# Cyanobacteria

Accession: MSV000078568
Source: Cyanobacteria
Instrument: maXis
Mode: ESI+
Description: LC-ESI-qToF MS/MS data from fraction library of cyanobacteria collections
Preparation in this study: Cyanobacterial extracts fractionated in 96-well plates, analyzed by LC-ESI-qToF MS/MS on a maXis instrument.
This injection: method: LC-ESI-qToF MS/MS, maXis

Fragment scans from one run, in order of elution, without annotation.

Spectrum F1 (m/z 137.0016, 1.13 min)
MZ: [134.9785, 134.9455, 133.9774, 125.9998, 125.0086, 121.0384, 121.0165, 120.0398, 117.9966, 116.0045, 115.9709, 114.0711, 112.0142, 109.0101, 106.9991, 106.9601, 101.0059, 100.0082, 99.9853, 98.9954, 97.9958, 97.9548]
RelativeIntensity: [11, 6, 8, 7, 14, 7, 6, 7, 7, 100, 8, 8, 10, 8, 90, 9, 7, 7, 8, 8, 38, 7]

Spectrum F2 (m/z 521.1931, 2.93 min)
MZ: [431.1519, 345.1209, 322.0988, 321.0858, 305.0777, 304.0784, 303.1358, 303.0739, 301.2769, 277.0566, 259.0446, 241.1054, 235.0445, 233.0725, 231.0505, 217.0365, 213.0412, 189.0418, 173.0492, 172.0310, 171.0306, 147.0313]
RelativeIntensity: [6, 7, 7, 34, 8, 14, 6, 100, 6, 14, 15, 8, 9, 12, 17, 19, 9, 14, 12, 7, 18, 9]

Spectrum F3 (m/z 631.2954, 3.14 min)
MZ: [617.1337, 589.5413, 588.0345, 587.4362, 573.1437, 526.3483, 522.1467, 505.0968, 421.1874, 394.0235, 393.2140, 335.2457, 329.1501, 328.1444, 327.1416, 309.1672, 241.0995, 235.0549, 223.0937, 214.0527, 213.0742, 182.1131]
RelativeIntensity: [5, 5, 5, 5, 6, 5, 4, 5, 4, 4, 6, 4, 4, 27, 100, 5, 8, 4, 10, 4, 18, 4]

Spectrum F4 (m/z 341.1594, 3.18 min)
MZ: [341.1585, 326.1211, 307.0657, 300.1726, 297.1492, 297.0703, 296.1688, 294.0660, 283.1284, 281.1241, 270.1328, 255.0560, 246.7587, 241.1055, 237.1084, 217.1170, 215.0368, 155.0744, 144.0976, 122.0564, 107.0093, 89.9861]
RelativeIntensity: [100, 7, 9, 6, 7, 8, 6, 7, 7, 8, 8, 6, 6, 15, 9, 7, 6, 6, 6, 6, 6, 6]

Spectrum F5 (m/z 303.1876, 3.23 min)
MZ: [303.1844, 285.8376, 275.1464, 274.1419, 261.1343, 260.1314, 259.1229, 248.1275, 247.1215, 245.1059, 242.0697, 235.1207, 234.1097, 233.1080, 232.0965, 220.1003, 219.0918, 218.0007, 181.0830, 173.0822, 133.0826, 117.0698]
RelativeIntensity: [100, 5, 5, 8, 12, 10, 10, 11, 20, 8, 4, 6, 8, 26, 8, 6, 5, 4, 5, 7, 4, 4]

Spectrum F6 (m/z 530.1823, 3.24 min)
MZ: [433.9696, 417.0837, 377.1443, 371.1617, 362.9975, 361.6942, 313.0670, 312.0616, 305.1658, 301.9962, 291.0872, 290.0781, 261.0737, 247.0559, 242.1063, 241.1817, 241.1051, 239.0830, 238.9829, 223.0756, 157.1160, 146.0659]
RelativeIntensity: [6, 6, 6, 6, 6, 7, 27, 100, 7, 8, 6, 6, 6, 6, 18, 6, 93, 9, 7, 9, 6, 7]

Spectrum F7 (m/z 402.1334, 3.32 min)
MZ: [402.1320, 399.2619, 362.1297, 355.1418, 345.1791, 344.1556, 336.0458, 335.0814, 317.1478, 267.0895, 253.0660, 252.0583, 251.0542, 223.1619, 223.1274, 223.0186, 222.0186, 174.0624, 173.0584, 173.0115, 154.0401, 121.0427]
RelativeIntensity: [22, 6, 10, 7, 6, 6, 6, 6, 7, 6, 7, 21, 32, 7, 6, 16, 6, 19, 100, 7, 6, 5]

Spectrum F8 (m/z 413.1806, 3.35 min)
MZ: [413.1781, 404.9947, 398.0745, 397.0472, 360.0835, 333.2785, 333.1528, 312.0652, 309.1334, 293.2544, 290.1203, 286.0765, 253.1465, 248.1176, 247.1230, 223.0901, 223.0251, 201.9792, 192.0430, 181.1178, 163.1080, 147.0009]
RelativeIntensity: [100, 4, 10, 4, 4, 7, 9, 4, 7, 5, 4, 5, 5, 4, 4, 6, 4, 4, 4, 4, 4, 4]

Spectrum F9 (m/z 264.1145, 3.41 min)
MZ: [264.1123, 262.0781, 250.0999, 249.0897, 248.9084, 246.9403, 245.1763, 241.0644, 238.1192, 234.1098, 231.1258, 230.9352, 229.1089, 220.0864, 214.0837, 213.9672, 197.0874, 187.1174, 185.0633, 173.1435, 133.1033, 101.0058]
RelativeIntensity: [100, 8, 8, 13, 9, 8, 7, 10, 7, 9, 7, 9, 7, 7, 7, 8, 10, 9, 8, 10, 8, 8]

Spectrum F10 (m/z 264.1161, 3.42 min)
MZ: [264.1126, 262.0961, 250.0431, 249.1587, 249.0914, 233.0784, 225.0707, 224.0487, 219.0717, 205.1225, 202.1177, 200.0855, 197.0453, 184.0222, 161.0900, 155.0446, 151.1488, 145.1029, 113.1481, 101.0043, 100.0658, 95.8894]
RelativeIntensity: [100, 6, 7, 5, 8, 6, 6, 6, 5, 5, 5, 6, 6, 5, 6, 5, 8, 8, 6, 9, 5, 6]

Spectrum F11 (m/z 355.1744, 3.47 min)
MZ: [355.1736, 353.1567, 353.0798, 325.1858, 316.3613, 313.1762, 299.1528, 295.1796, 266.1664, 251.1254, 247.0308, 242.1129, 241.0982, 234.0396, 227.0897, 226.9298, 177.8328, 175.0561, 165.0012, 144.0284, 126.1248, 108.0558]
RelativeIntensity: [100, 75, 2, 3, 2, 3, 2, 2, 2, 6, 2, 3, 3, 2, 6, 2, 2, 2, 2, 2, 2, 2]

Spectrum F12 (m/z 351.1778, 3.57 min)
MZ: [351.1788, 349.1929, 336.2059, 333.0985, 312.0746, 300.2001, 297.3347, 279.0938, 276.9367, 276.0795, 271.2101, 262.1517, 252.1244, 247.0901, 245.1521, 238.1251, 208.1092, 193.1208, 193.0841, 133.0972, 123.0832, 84.9404]
RelativeIntensity: [100, 18, 11, 9, 10, 11, 12, 10, 9, 14, 11, 9, 11, 9, 9, 10, 13, 9, 9, 16, 12, 11]

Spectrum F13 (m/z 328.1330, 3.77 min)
MZ: [328.1320, 326.1711, 326.1349, 324.9822, 320.1707, 309.1768, 298.1769, 280.0652, 278.0604, 251.1296, 249.1245, 248.1767, 248.1211, 191.1087, 191.0455, 189.1055, 186.0606, 174.9964, 163.1170, 135.0500, 111.0890, 100.0776]
RelativeIntensity: [100, 14, 7, 7, 9, 9, 7, 9, 8, 9, 7, 7, 8, 7, 7, 7, 9, 7, 7, 7, 8, 7]

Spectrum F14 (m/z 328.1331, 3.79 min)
MZ: [328.1310, 326.1843, 325.2298, 306.1052, 298.0785, 296.2613, 291.1903, 288.9146, 287.1962, 285.2700, 285.1144, 259.1572, 251.0890, 249.1788, 247.1278, 235.0961, 213.1004, 189.1359, 174.9894, 174.0812, 137.0588, 135.0414]
RelativeIntensity: [100, 8, 10, 5, 8, 5, 5, 5, 5, 9, 6, 5, 6, 5, 5, 5, 5, 5, 7, 5, 5, 5]

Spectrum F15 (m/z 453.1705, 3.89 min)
MZ: [453.1653, 442.7578, 437.1970, 433.1488, 375.1292, 364.0941, 361.0622, 353.1302, 342.1755, 334.1055, 334.0510, 306.0738, 298.9532, 281.1492, 267.1252, 260.0679, 210.0865, 209.0003, 201.0664, 157.9928, 149.1027, 58.0289]
RelativeIntensity: [100, 7, 8, 7, 8, 6, 12, 7, 8, 7, 6, 10, 8, 7, 8, 9, 8, 8, 7, 7, 7, 8]

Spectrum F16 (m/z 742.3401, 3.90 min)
MZ: [742.3325, 694.5209, 679.9015, 661.1523, 656.9625, 549.5102, 457.1114, 451.2283, 438.1915, 437.1898, 409.1064, 400.0907, 335.3436, 331.2884, 330.1193, 329.1340, 328.1324, 327.1571, 303.1212, 300.2968, 277.1389, 261.9103]
RelativeIntensity: [13, 6, 6, 7, 7, 6, 6, 7, 26, 100, 9, 6, 6, 6, 6, 6, 46, 6, 8, 7, 7, 6]

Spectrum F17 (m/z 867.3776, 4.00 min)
MZ: [822.4257, 798.8751, 749.7833, 655.2042, 639.1991, 506.9276, 456.1738, 455.1679, 454.8099, 454.1710, 454.0616, 453.3154, 453.1664, 437.1896, 408.1009, 354.6618, 335.2163, 321.2050, 308.9010, 308.8625, 308.1878, 216.8445]
RelativeIntensity: [3, 4, 3, 3, 3, 3, 3, 18, 3, 33, 3, 4, 100, 5, 3, 3, 3, 2, 3, 3, 4, 3]

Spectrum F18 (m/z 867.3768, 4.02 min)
MZ: [818.6401, 803.3761, 793.3604, 757.7502, 701.7101, 674.8152, 561.2507, 561.0009, 456.1755, 455.1703, 454.1699, 453.1682, 452.2355, 442.2599, 438.1832, 437.1934, 391.7784, 283.1151, 276.1261, 271.0629, 262.9304, 127.0497]
RelativeIntensity: [3, 4, 3, 3, 4, 3, 3, 4, 6, 25, 28, 100, 3, 4, 3, 6, 3, 3, 3, 4, 3, 3]

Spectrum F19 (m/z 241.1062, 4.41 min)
MZ: [241.1056, 236.9625, 220.8279, 220.0862, 208.0806, 202.0724, 199.1042, 182.9115, 181.0695, 180.9852, 176.0563, 173.1188, 162.9757, 155.0793, 144.0976, 140.9517, 135.1200, 134.0233, 129.0676, 127.0369, 107.0835, 50.0176]
RelativeIntensity: [100, 6, 6, 6, 6, 7, 6, 7, 6, 11, 7, 8, 10, 6, 6, 6, 6, 7, 6, 6, 7, 7]

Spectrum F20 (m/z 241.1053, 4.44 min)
MZ: [241.1043, 239.0937, 221.2275, 221.0706, 218.1594, 218.1154, 208.1294, 206.0958, 203.1434, 203.0583, 193.0593, 190.1116, 183.1054, 180.9879, 176.1224, 163.9802, 162.9737, 147.1117, 137.0588, 134.0695, 127.0339, 122.0433]
RelativeIntensity: [100, 7, 7, 8, 7, 9, 9, 8, 7, 7, 6, 7, 6, 8, 7, 10, 16, 6, 7, 7, 11, 7]

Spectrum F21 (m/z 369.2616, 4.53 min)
MZ: [369.2607, 367.2382, 351.2444, 345.6643, 331.0320, 329.1552, 321.9087, 321.0985, 295.1858, 274.9273, 268.1971, 267.1648, 260.2162, 254.1868, 237.1316, 223.1444, 216.0659, 214.0811, 205.1230, 204.9235, 180.8450, 162.9778]
RelativeIntensity: [100, 10, 13, 10, 10, 9, 9, 9, 42, 10, 9, 9, 10, 13, 9, 11, 8, 10, 9, 9, 9, 10]

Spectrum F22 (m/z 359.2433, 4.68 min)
MZ: [359.2393, 357.2097, 357.1512, 357.0733, 343.2206, 334.8842, 330.3867, 317.9383, 315.2716, 300.2068, 288.9226, 279.1701, 279.1368, 277.1883, 262.8870, 251.9284, 187.1128, 177.1246, 160.1213, 158.9673, 135.0528, 121.0644]
RelativeIntensity: [100, 14, 9, 12, 8, 8, 8, 10, 8, 8, 8, 8, 7, 7, 8, 8, 7, 8, 7, 14, 8, 8]

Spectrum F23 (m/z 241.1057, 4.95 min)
MZ: [241.1048, 239.1633, 232.1252, 231.9403, 221.0913, 220.1955, 209.0989, 205.1909, 202.1121, 193.0980, 187.1092, 185.1038, 181.9786, 180.0426, 174.0051, 168.9538, 162.9741, 160.0963, 147.0779, 140.1405, 129.0993, 127.0384]
RelativeIntensity: [100, 8, 10, 9, 8, 11, 8, 8, 10, 9, 10, 9, 8, 11, 8, 8, 26, 9, 10, 8, 10, 10]

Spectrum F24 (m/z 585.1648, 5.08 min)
MZ: [585.1594, 582.1271, 542.1777, 539.1049, 535.4695, 513.9470, 512.1355, 505.3292, 467.1107, 461.1634, 459.1354, 452.8411, 438.0946, 408.8975, 363.2860, 351.1958, 350.8937, 312.0568, 289.2160, 275.1184, 241.0979, 167.0684]
RelativeIntensity: [100, 9, 7, 8, 11, 9, 15, 9, 7, 9, 11, 8, 15, 8, 8, 9, 7, 8, 8, 7, 7, 7]

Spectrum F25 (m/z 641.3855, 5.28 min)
MZ: [377.2105, 355.1934, 334.2063, 333.2034, 331.1821, 331.1512, 315.1892, 309.1404, 308.1543, 288.1696, 287.1604, 276.1693, 257.1461, 256.0908, 247.1312, 246.1601, 229.0809, 223.0699, 207.0991, 206.1280, 173.0928, 133.0575]
RelativeIntensity: [6, 8, 24, 100, 14, 11, 14, 7, 6, 9, 23, 6, 6, 6, 12, 6, 7, 6, 34, 9, 5, 6]

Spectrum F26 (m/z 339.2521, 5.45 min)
MZ: [339.2523, 337.2410, 337.1821, 337.1759, 323.1877, 309.1390, 286.0295, 278.0676, 273.1214, 270.1527, 263.1392, 254.1260, 245.0797, 237.1043, 228.8469, 206.1044, 203.0640, 163.1171, 137.0991, 133.0712, 109.0699, 95.0882]
RelativeIntensity: [100, 16, 6, 6, 6, 7, 7, 6, 6, 7, 6, 6, 6, 6, 6, 5, 6, 5, 5, 6, 5, 7]

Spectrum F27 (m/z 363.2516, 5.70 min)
MZ: [363.2516, 361.2756, 361.2319, 361.1683, 350.4053, 343.1985, 343.1004, 335.1980, 331.0712, 325.1623, 323.1140, 318.6880, 306.3282, 284.3085, 278.0642, 269.2962, 251.0891, 207.0970, 197.0510, 159.1734, 158.9623, 155.0695]
RelativeIntensity: [100, 8, 19, 5, 5, 5, 6, 5, 5, 5, 5, 5, 5, 5, 4, 5, 5, 10, 5, 5, 5, 5]

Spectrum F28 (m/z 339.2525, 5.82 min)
MZ: [339.2487, 337.2367, 319.0433, 308.1387, 307.8942, 299.0771, 298.8706, 260.2638, 259.2982, 242.2795, 240.1196, 239.1490, 239.0967, 222.1075, 199.1351, 187.0885, 185.0442, 174.1915, 163.0690, 161.1330, 127.9913, 111.1164]
RelativeIntensity: [100, 18, 10, 11, 10, 11, 9, 9, 9, 10, 9, 9, 11, 11, 9, 11, 10, 9, 10, 14, 12, 10]

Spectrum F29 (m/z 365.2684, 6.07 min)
MZ: [365.2655, 363.2513, 349.1622, 336.0912, 317.1193, 296.1071, 286.9557, 285.0740, 261.8073, 255.0626, 239.0966, 230.0073, 227.0977, 223.0666, 207.1141, 199.0676, 199.0452, 196.1606, 158.9599, 137.1333, 137.0541, 109.0989]
RelativeIntensity: [100, 85, 8, 10, 9, 8, 9, 8, 8, 8, 9, 8, 8, 8, 9, 11, 9, 11, 8, 10, 9, 9]

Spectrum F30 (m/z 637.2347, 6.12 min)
MZ: [637.2343, 635.2163, 624.2911, 609.1935, 588.1913, 546.1523, 535.1655, 534.1605, 501.1557, 490.4733, 447.1197, 429.1276, 362.9218, 303.7591, 302.1897, 297.2349, 288.1707, 275.1015, 261.1153, 232.1312, 217.1609, 207.0597]
RelativeIntensity: [100, 10, 8, 8, 12, 10, 11, 14, 11, 7, 8, 18, 12, 8, 7, 7, 7, 7, 13, 7, 6, 6]

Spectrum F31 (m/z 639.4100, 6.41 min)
MZ: [639.4048, 637.3440, 637.2260, 628.6710, 603.4218, 568.1516, 453.0149, 420.1790, 365.2726, 363.2548, 340.2091, 324.1011, 321.0590, 313.0709, 301.1407, 298.2481, 298.2210, 297.2404, 243.1208, 237.2203, 141.0204, 117.0644]
RelativeIntensity: [100, 6, 9, 6, 7, 7, 6, 6, 13, 8, 6, 6, 7, 6, 6, 6, 6, 13, 6, 6, 6, 6]

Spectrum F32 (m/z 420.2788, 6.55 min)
MZ: [418.2793, 417.2785, 405.3028, 401.3058, 401.2141, 397.8008, 383.1395, 366.7344, 337.0733, 317.1866, 310.0351, 288.9279, 279.9090, 265.9780, 263.1034, 251.1299, 246.0307, 231.0952, 224.8955, 142.0586, 129.0676, 96.9937]
RelativeIntensity: [78, 76, 69, 95, 97, 78, 69, 69, 83, 80, 100, 93, 69, 69, 83, 71, 88, 93, 92, 93, 80, 80]

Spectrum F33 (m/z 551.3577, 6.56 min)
MZ: [551.3550, 549.8455, 549.6075, 549.2653, 506.3486, 478.8267, 465.2391, 449.1416, 429.7088, 417.0302, 414.8670, 402.4265, 341.1854, 297.2375, 296.0006, 277.1243, 273.0813, 227.1184, 209.1526, 202.0693, 197.1317, 187.1182]
RelativeIntensity: [100, 2, 2, 3, 2, 2, 3, 2, 3, 2, 2, 2, 2, 6, 2, 3, 2, 2, 2, 2, 2, 2]

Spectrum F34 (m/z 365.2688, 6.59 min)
MZ: [365.2651, 363.2942, 363.2462, 351.1315, 346.2776, 328.8797, 319.2988, 310.0909, 295.1622, 295.1314, 289.1510, 262.1774, 254.0461, 244.2635, 240.1380, 217.1724, 209.1381, 208.1291, 200.1134, 192.0785, 158.9643, 150.0811]
RelativeIntensity: [100, 8, 8, 8, 8, 8, 9, 8, 9, 8, 11, 8, 7, 8, 8, 8, 7, 10, 9, 7, 9, 8]

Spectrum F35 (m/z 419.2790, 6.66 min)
MZ: [419.2789, 401.1391, 400.9558, 376.9825, 371.8834, 360.2804, 343.1487, 332.8885, 320.9022, 317.1766, 311.2643, 299.1258, 293.1318, 281.9479, 232.1044, 219.1221, 173.0327, 160.1192, 159.1284, 137.0567, 127.0363, 106.9128]
RelativeIntensity: [100, 4, 4, 4, 4, 5, 5, 5, 4, 4, 4, 4, 4, 4, 4, 6, 5, 4, 5, 4, 5, 5]

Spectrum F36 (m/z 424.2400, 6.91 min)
MZ: [424.2362, 416.3526, 396.2407, 391.3098, 367.1161, 363.2101, 359.1891, 355.2824, 325.6866, 312.2566, 312.1488, 311.2552, 311.0983, 295.2027, 270.0481, 261.1288, 260.1003, 259.1480, 251.0041, 242.9283, 227.0799, 220.9328]
RelativeIntensity: [95, 7, 7, 9, 7, 7, 7, 14, 7, 21, 12, 100, 7, 7, 9, 8, 7, 6, 8, 6, 7, 11]

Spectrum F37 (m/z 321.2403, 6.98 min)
MZ: [321.2379, 319.2255, 319.1393, 301.2771, 298.6814, 287.2053, 287.1446, 285.2253, 260.0458, 259.1412, 232.9295, 229.0847, 224.1083, 224.0368, 223.1320, 210.8950, 195.9628, 192.0733, 187.1239, 133.1239, 131.0287, 129.0722]
RelativeIntensity: [100, 38, 9, 11, 10, 12, 13, 10, 12, 14, 10, 11, 10, 10, 9, 9, 11, 9, 10, 10, 10, 11]

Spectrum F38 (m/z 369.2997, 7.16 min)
MZ: [369.2957, 367.2823, 367.2038, 367.1808, 367.1086, 363.1495, 327.0783, 307.6711, 259.2505, 252.0964, 237.1099, 232.9176, 228.0528, 221.0412, 181.1019, 175.0044, 162.0110]
RelativeIntensity: [100, 33, 10, 5, 8, 8, 6, 9, 7, 7, 7, 8, 8, 7, 8, 8, 8]

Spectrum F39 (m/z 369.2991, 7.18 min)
MZ: [369.2979, 367.7836, 367.2837, 367.1866, 366.6623, 354.3731, 334.8592, 331.1219, 326.8549, 317.1124, 301.1382, 272.2963, 270.3203, 249.8606, 245.8436, 221.2097, 214.9265, 212.1601, 197.8201, 197.1320, 126.0957, 96.0962]
RelativeIntensity: [100, 3, 38, 8, 3, 3, 3, 3, 3, 3, 3, 3, 3, 3, 3, 4, 3, 3, 3, 3, 3, 3]

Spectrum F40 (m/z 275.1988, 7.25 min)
MZ: [275.1954, 273.1372, 272.2896, 265.2645, 263.2379, 261.1732, 253.1137, 247.1528, 236.1421, 234.1369, 226.0791, 213.9137, 205.1994, 182.1612, 180.9999, 169.1792, 156.1395, 147.1237, 131.0879, 128.0656, 123.1451, 109.1052]
RelativeIntensity: [100, 10, 15, 10, 11, 10, 12, 10, 13, 13, 10, 11, 10, 10, 10, 9, 12, 13, 9, 12, 10, 10]

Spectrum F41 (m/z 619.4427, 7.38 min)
MZ: [619.4415, 617.3713, 617.3317, 572.0427, 532.9661, 483.3934, 404.8020, 384.0321, 371.1638, 355.2838, 338.3022, 337.2594, 325.2748, 312.2644, 311.2556, 309.1981, 305.1238, 291.1379, 216.0741, 203.1772, 176.1566, 146.1067]
RelativeIntensity: [100, 11, 10, 5, 7, 5, 7, 6, 6, 6, 8, 7, 13, 7, 7, 6, 5, 6, 5, 5, 6, 6]

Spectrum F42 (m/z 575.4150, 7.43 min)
MZ: [575.4114, 573.1234, 536.8647, 533.4760, 379.1641, 370.8506, 363.1980, 325.2228, 324.8640, 312.2643, 311.2563, 285.1813, 277.2115, 274.1481, 271.0394, 243.1047, 213.8824, 203.1374, 190.0949, 189.1192, 136.0562, 119.0884]
RelativeIntensity: [100, 6, 5, 6, 6, 6, 6, 6, 6, 6, 7, 6, 5, 6, 6, 6, 6, 5, 7, 5, 5, 6]

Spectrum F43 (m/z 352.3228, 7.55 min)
MZ: [352.3273, 336.2983, 335.2846, 317.2827, 314.1141, 310.9404, 295.2758, 240.2297, 239.1031, 226.0554, 218.1772, 212.1954, 210.1869, 173.1320, 156.0825, 143.1628, 142.1602, 141.0889, 128.1414, 115.1001, 109.0928, 96.0904]
RelativeIntensity: [51, 25, 72, 39, 30, 25, 26, 24, 27, 25, 31, 24, 100, 25, 24, 24, 25, 25, 46, 30, 29, 27]

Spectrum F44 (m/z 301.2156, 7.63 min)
MZ: [301.2116, 279.1172, 268.2161, 263.1714, 223.1321, 223.1083, 219.1365, 218.2418, 213.2399, 197.1543, 189.2399, 187.8925, 175.0121, 171.1161, 165.0754, 162.8860, 161.0976, 159.1156, 135.1154, 131.0834, 117.0665, 107.0670]
RelativeIntensity: [100, 8, 11, 8, 7, 6, 7, 7, 7, 7, 9, 6, 9, 6, 7, 6, 8, 7, 6, 10, 7, 7]

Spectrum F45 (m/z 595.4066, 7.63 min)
MZ: [459.1607, 443.2104, 355.2391, 338.1780, 336.1877, 335.1872, 325.2653, 321.1685, 320.1713, 319.1826, 318.1825, 317.2342, 317.1783, 316.7410, 316.2358, 305.2040, 289.1075, 288.2012, 253.1147, 240.1628, 238.2143, 187.1103]
RelativeIntensity: [3, 3, 3, 3, 5, 27, 4, 4, 3, 5, 26, 3, 100, 3, 9, 3, 3, 3, 3, 3, 3, 3]

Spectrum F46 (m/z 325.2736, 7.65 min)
MZ: [325.2716, 323.2491, 323.1960, 323.0306, 317.1707, 316.6627, 314.0719, 305.9072, 304.7838, 297.7572, 297.1393, 289.8358, 286.3123, 282.2720, 279.2382, 245.9062, 226.2500, 207.1030, 201.9963, 179.1306, 167.8953, 99.0828]
RelativeIntensity: [100, 2, 25, 1, 1, 2, 1, 1, 1, 1, 1, 1, 1, 1, 1, 1, 1, 1, 1, 1, 2, 1]

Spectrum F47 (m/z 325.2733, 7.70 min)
MZ: [325.2727, 323.1964, 318.1520, 317.7474, 317.1895, 315.1804, 307.2626, 304.1482, 303.2915, 286.3056, 285.2787, 253.2543, 248.1335, 228.9373, 223.0937, 202.2113, 160.9286, 138.9552, 131.8823]
RelativeIntensity: [100, 30, 1, 1, 1, 1, 1, 1, 1, 1, 1, 1, 1, 1, 1, 1, 1, 1, 1]

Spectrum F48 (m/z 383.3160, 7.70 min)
MZ: [383.3131, 381.3028, 381.2428, 378.7195, 374.1743, 346.2748, 333.2753, 328.6604, 327.2007, 322.3656, 317.1906, 303.9504, 303.1528, 282.1182, 232.1498, 222.1998, 175.0676, 155.1103, 154.0502, 151.1465, 137.0962, 107.0919]
RelativeIntensity: [100, 8, 11, 8, 7, 7, 7, 8, 8, 7, 8, 8, 7, 9, 7, 7, 8, 9, 8, 8, 9, 7]

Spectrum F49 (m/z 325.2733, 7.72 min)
MZ: [325.2726, 323.1967, 321.1375, 316.1883, 310.2810, 306.2345, 293.2444, 292.0833, 291.2166, 286.3109, 282.2854, 267.1690, 242.7423, 239.1462, 238.2003, 223.0867, 211.0948, 199.8719, 134.9653, 109.1032, 95.0475, 56.9289]
RelativeIntensity: [100, 29, 1, 1, 1, 1, 1, 1, 1, 2, 1, 1, 1, 1, 1, 1, 1, 1, 1, 1, 1, 1]

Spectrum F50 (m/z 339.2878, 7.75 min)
MZ: [339.2866, 337.2733, 337.1220, 335.1917, 329.7110, 319.2354, 317.1795, 316.7297, 307.2137, 302.9343, 301.1425, 298.2207, 294.1753, 292.9071, 292.1715, 279.2345, 261.1605, 235.1279, 213.0665, 191.1779, 109.1014, 56.9109]
RelativeIntensity: [100, 38, 5, 4, 5, 4, 4, 4, 4, 4, 4, 4, 5, 4, 4, 4, 4, 4, 4, 4, 4, 4]

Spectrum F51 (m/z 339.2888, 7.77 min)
MZ: [339.2867, 337.3269, 337.2714, 337.2063, 323.2061, 319.6874, 317.1741, 301.2188, 300.8665, 297.1622, 268.1642, 245.1172, 231.0533, 199.1465, 197.0176, 179.1359, 171.8956, 167.1740, 159.0329, 155.1093, 123.1154, 106.0729]
RelativeIntensity: [100, 3, 25, 7, 4, 4, 7, 4, 4, 3, 4, 4, 3, 4, 4, 5, 4, 4, 4, 4, 4, 4]

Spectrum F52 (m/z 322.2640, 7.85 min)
MZ: [322.2618, 320.2449, 320.1511, 311.2489, 310.2314, 301.1941, 300.7038, 298.7053, 282.2448, 282.1044, 281.1825, 268.2062, 256.8776, 248.2585, 241.1785, 223.0903, 191.1777, 190.1362, 180.1256, 174.1205, 171.1186, 161.1177]
RelativeIntensity: [100, 24, 21, 22, 19, 25, 22, 22, 23, 27, 23, 23, 19, 22, 21, 17, 24, 22, 28, 17, 18, 18]

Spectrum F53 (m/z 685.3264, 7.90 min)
MZ: [685.3205, 683.3096, 659.2455, 626.3176, 608.1608, 607.2726, 598.3000, 554.3266, 538.2812, 536.2834, 535.2734, 524.2504, 412.2286, 408.2619, 385.1782, 369.2051, 316.1422, 313.1272, 281.0494, 231.2741, 177.1250, 76.0441]
RelativeIntensity: [100, 6, 6, 11, 6, 6, 8, 7, 6, 7, 13, 8, 6, 6, 7, 7, 6, 6, 6, 6, 7, 6]

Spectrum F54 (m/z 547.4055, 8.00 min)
MZ: [547.3978, 545.4155, 545.3685, 526.3346, 511.3741, 442.1431, 417.7348, 401.3145, 330.2049, 329.1986, 312.1947, 311.2495, 311.1901, 294.1818, 293.1774, 279.7198, 254.1960, 235.2564, 157.0987, 145.1007, 97.1037, 84.9919]
RelativeIntensity: [23, 10, 8, 6, 6, 6, 6, 8, 17, 21, 16, 6, 100, 16, 76, 6, 5, 6, 7, 6, 6, 7]

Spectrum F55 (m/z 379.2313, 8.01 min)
MZ: [379.2285, 356.2005, 336.1610, 335.1473, 329.2011, 318.2195, 313.2063, 311.2600, 311.1888, 301.1981, 300.2026, 299.1903, 294.1877, 293.1770, 281.1497, 271.1516, 267.1646, 223.1562, 215.1131, 191.0708, 106.9519, 97.9686]
RelativeIntensity: [100, 9, 8, 9, 9, 8, 11, 11, 41, 8, 8, 21, 27, 55, 9, 9, 9, 7, 9, 8, 8, 8]

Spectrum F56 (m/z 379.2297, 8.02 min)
MZ: [379.2293, 377.2314, 367.1049, 339.1870, 335.2249, 329.2453, 329.2045, 312.1981, 311.1908, 305.1801, 303.2291, 300.1938, 299.1936, 294.1851, 293.1773, 289.1823, 283.1957, 252.1723, 215.9253, 149.1394, 121.1019, 102.9252]
RelativeIntensity: [100, 7, 5, 7, 7, 5, 14, 13, 42, 5, 5, 8, 25, 8, 31, 5, 5, 6, 4, 5, 5, 5]

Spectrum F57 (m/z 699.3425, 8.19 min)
MZ: [681.3427, 655.3379, 637.3376, 626.3003, 625.2950, 607.2922, 598.3109, 590.8019, 583.3237, 583.2888, 581.3091, 537.2828, 535.2721, 534.2556, 497.2606, 483.2358, 482.3415, 430.2479, 429.2470, 299.1973, 184.0733, 107.0669]
RelativeIntensity: [33, 51, 36, 48, 36, 41, 100, 34, 37, 31, 41, 30, 68, 30, 42, 30, 30, 45, 30, 32, 31, 31]

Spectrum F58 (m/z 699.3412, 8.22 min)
MZ: [699.3383, 697.4270, 696.3307, 682.3494, 681.3303, 625.3077, 608.2961, 599.3169, 598.3173, 583.3009, 581.3063, 565.3073, 555.3198, 536.2734, 535.2741, 524.2349, 497.1380, 483.2662, 430.9080, 311.2539, 288.9203, 226.9499]
RelativeIntensity: [100, 5, 5, 5, 7, 5, 6, 13, 8, 5, 7, 5, 5, 8, 8, 6, 5, 5, 6, 6, 11, 10]

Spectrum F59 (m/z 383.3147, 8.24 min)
MZ: [383.3112, 381.4157, 365.0936, 361.2240, 361.1076, 347.1379, 344.2072, 340.1903, 335.2161, 326.0241, 325.2734, 313.1886, 311.1901, 305.1344, 304.2604, 297.1664, 296.1959, 293.2202, 275.1544, 220.2162, 179.0744, 101.0058]
RelativeIntensity: [100, 6, 8, 6, 6, 7, 8, 6, 6, 6, 7, 6, 9, 6, 16, 10, 6, 6, 6, 6, 8, 6]

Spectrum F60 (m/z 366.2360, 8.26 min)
MZ: [364.2764, 341.2337, 337.2039, 327.3731, 325.2088, 323.2628, 323.2198, 321.2155, 319.2531, 319.1920, 304.7243, 299.1970, 285.2758, 280.0657, 258.1681, 252.8709, 241.1075, 235.1309, 199.0564, 198.1308, 144.0451, 133.0941]
RelativeIntensity: [22, 40, 47, 25, 35, 22, 28, 27, 36, 100, 23, 67, 28, 22, 32, 22, 25, 28, 24, 25, 27, 23]

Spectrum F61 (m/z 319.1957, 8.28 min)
MZ: [319.1944, 264.2351, 263.2339, 239.2910, 207.1758, 193.1522, 193.0513, 183.1352, 179.1839, 178.1145, 167.0416, 153.1646, 151.1172, 151.0096, 148.1203, 133.1057, 123.1122, 119.0909, 109.1033, 107.0816, 105.0849, 97.9666]
RelativeIntensity: [100, 7, 6, 7, 8, 12, 7, 10, 7, 7, 7, 8, 6, 6, 7, 8, 7, 7, 7, 7, 8, 8]

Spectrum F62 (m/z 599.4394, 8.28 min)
MZ: [599.4332, 597.3358, 499.9836, 462.1858, 368.2116, 355.2188, 341.2057, 339.2163, 339.2113, 338.2096, 337.4103, 337.2050, 325.8952, 325.2160, 321.1994, 320.1968, 319.1949, 304.2177, 260.1390, 250.8088, 241.1326, 153.1326]
RelativeIntensity: [16, 4, 4, 5, 3, 6, 4, 7, 6, 23, 3, 100, 4, 3, 7, 27, 99, 6, 3, 3, 3, 4]

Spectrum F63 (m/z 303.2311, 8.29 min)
MZ: [303.2306, 301.1431, 289.2185, 282.1087, 270.1762, 256.8721, 247.0941, 245.2392, 244.0967, 234.1255, 234.0890, 229.0974, 222.1586, 189.1696, 179.8242, 179.1498, 163.1406, 161.0425, 160.0187, 157.1264, 144.1100, 109.0984]
RelativeIntensity: [100, 1, 1, 1, 1, 1, 1, 1, 1, 1, 1, 1, 1, 1, 1, 1, 1, 1, 1, 1, 1, 1]
